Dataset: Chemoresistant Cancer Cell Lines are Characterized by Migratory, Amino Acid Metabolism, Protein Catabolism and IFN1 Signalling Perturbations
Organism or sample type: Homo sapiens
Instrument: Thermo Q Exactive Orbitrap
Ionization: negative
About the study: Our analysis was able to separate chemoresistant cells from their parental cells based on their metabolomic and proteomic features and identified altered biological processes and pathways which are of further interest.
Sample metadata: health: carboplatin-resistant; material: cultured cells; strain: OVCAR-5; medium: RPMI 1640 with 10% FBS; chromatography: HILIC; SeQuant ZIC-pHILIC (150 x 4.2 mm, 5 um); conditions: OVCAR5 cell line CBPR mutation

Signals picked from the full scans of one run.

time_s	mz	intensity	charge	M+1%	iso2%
406	806.5899	2.9e5	1	52	-
407	399.7096	2.6e6	-	-	-
407	189.8370	2.1e6	-	-	-
407	395.7146	1.4e6	-	-	-
407	301.8128	7.6e5	-	-	-
407	577.5752	6.7e5	-	-	-
407	381.2024	4.9e5	1	23	-
407	477.6815	3.5e5	-	-	-
407	318.8092	3.2e5	-	-	-
408	490.6391	8.0e5	-	-	-
408	465.6619	6.2e5	-	-	-
408	212.8802	6.2e5	-	-	-
408	456.6617	5.1e5	-	-	-
408	223.8429	5.0e5	-	-	-
408	220.8510	2.3e5	-	-	-
409	299.8146	1.5e6	-	-	-
410	581.5262	6.9e5	-	-	-
410	454.6637	6.0e5	-	-	-
410	157.1231	5.2e5	-	-	-
410	461.6657	3.6e5	-	-	-
411	405.6587	2.0e6	-	-	-
411	565.5580	1.8e6	-	-	-
411	492.5936	1.5e6	-	-	-
411	399.6662	1.5e6	-	-	-
411	490.5961	1.3e6	-	-	-
411	199.1700	1.1e6	1	16	-
411	654.4897	8.2e5	-	-	-
411	236.7586	7.0e5	-	-	-
411	496.5888	5.2e5	-	-	-
411	579.5276	5.0e5	-	-	-
411	583.5238	5.0e5	-	-	-
411	495.6729	4.2e5	-	-	-
411	309.1727	3.4e5	-	-	-
411	276.7726	2.9e5	-	-	-
411	313.7332	2.5e5	-	-	-
411	269.2481	2.4e5	-	-	-
412	278.7699	3.9e5	-	-	-
412	554.5945	3.8e5	-	-	-
412	472.6662	3.8e5	-	-	-
412	545.5944	3.1e5	-	-	-
